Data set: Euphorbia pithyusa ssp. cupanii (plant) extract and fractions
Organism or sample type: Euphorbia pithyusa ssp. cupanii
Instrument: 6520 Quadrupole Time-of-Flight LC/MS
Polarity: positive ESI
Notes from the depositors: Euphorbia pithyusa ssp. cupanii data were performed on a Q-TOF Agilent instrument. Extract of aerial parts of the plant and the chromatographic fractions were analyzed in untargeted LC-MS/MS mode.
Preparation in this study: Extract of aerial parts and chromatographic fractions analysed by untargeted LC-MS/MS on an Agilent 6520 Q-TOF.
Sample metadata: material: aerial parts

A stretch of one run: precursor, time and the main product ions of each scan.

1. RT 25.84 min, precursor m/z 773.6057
strong (>30%): 631.474 207.111
medium (5-30%): 631.496 95.021 189.101 349.210 631.514 122.113 333.204 575.415 207.137 331.199 671.504 144.145 189.117 561.352 85.036 107.095 333.220 144.155
weak (<5%): 446.874 699.533

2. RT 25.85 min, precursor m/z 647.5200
strong (>30%): 559.404 389.447 81.081 131.120
medium (5-30%): 507.371 313.283 131.128 247.138 81.088 211.068 560.406 559.423 333.113 333.211 71.094 463.350 647.528 559.442 335.230 153.063 531.405 247.149

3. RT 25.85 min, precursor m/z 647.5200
strong (>30%): 559.401
medium (5-30%): 138.037 313.286 79.061 149.141 107.094 365.240 407.279 629.484 559.443 313.302 531.401 351.289 235.211 255.259 153.060 79.069 556.724 421.305 251.133 407.317 629.503

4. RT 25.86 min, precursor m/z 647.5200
strong (>30%): 559.411
medium (5-30%): 407.285 211.068 139.045 559.456 335.225 318.221 225.087 95.021 317.213 83.094 247.140 281.146 407.302 463.690 313.289 517.393 351.260 351.778 463.345 207.111 95.031

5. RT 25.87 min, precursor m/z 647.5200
strong (>30%): 79.028 559.431 57.081 247.153 351.276 407.303
medium (5-30%): 517.417 209.136 449.356 79.043 527.418 295.177 647.520 407.324 559.398 560.424 335.240 247.168 629.502 95.101 567.416 365.258

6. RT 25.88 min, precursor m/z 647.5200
strong (>30%): 559.407 138.039 211.070 95.096 247.141 559.427
medium (5-30%): 407.288 79.024 151.046 253.115 95.104 335.264 309.182 139.047 125.032 235.179 313.290 560.413 331.195 435.314 559.451 138.050

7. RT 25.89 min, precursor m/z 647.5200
strong (>30%): 559.402
medium (5-30%): 79.026 559.424 211.069 335.266 317.222 335.232 247.139 407.288 155.043 261.154 211.079 303.165 560.397 139.045 223.143 155.051 313.282 531.407 268.153 559.443 293.213

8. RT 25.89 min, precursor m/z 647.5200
strong (>30%): 559.405 211.069 313.283 247.142
medium (5-30%): 463.348 407.286 138.037 187.117 335.266 247.154 139.045 407.301 79.024 531.411 263.174 333.176 573.421 81.079 281.140 96.029 463.368 153.138

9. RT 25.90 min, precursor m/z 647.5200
strong (>30%): 559.428 407.303 247.151
medium (5-30%): 391.273 79.028 303.181 198.069 211.078 139.050 560.429 79.034 559.470 57.082 107.025 363.241 85.114 91.067 109.115 95.023 138.045 487.331 335.258

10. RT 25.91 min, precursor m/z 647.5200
strong (>30%): 559.407 407.287
medium (5-30%): 138.038 247.141 209.125 57.042 263.172 181.097 335.266 303.170 211.071 138.046 139.049 313.286 317.230 71.094 317.219 559.450 151.048 323.195 55.062 81.079

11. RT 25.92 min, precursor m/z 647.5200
strong (>30%): 559.405 79.025 303.167 139.047 518.402 57.078 407.283 81.080
medium (5-30%): 313.284 109.110 153.061 181.094 171.125 229.152 193.093 335.194 97.074 223.141 309.178 139.059 109.117 211.066

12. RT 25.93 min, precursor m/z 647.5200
strong (>30%): 559.402 407.283
medium (5-30%): 303.166 79.024 139.047 211.063 138.037 313.282 209.124 335.266 335.229 323.188 247.139 198.061 175.157 629.476 407.295 559.454 67.061 314.283 323.198 351.220
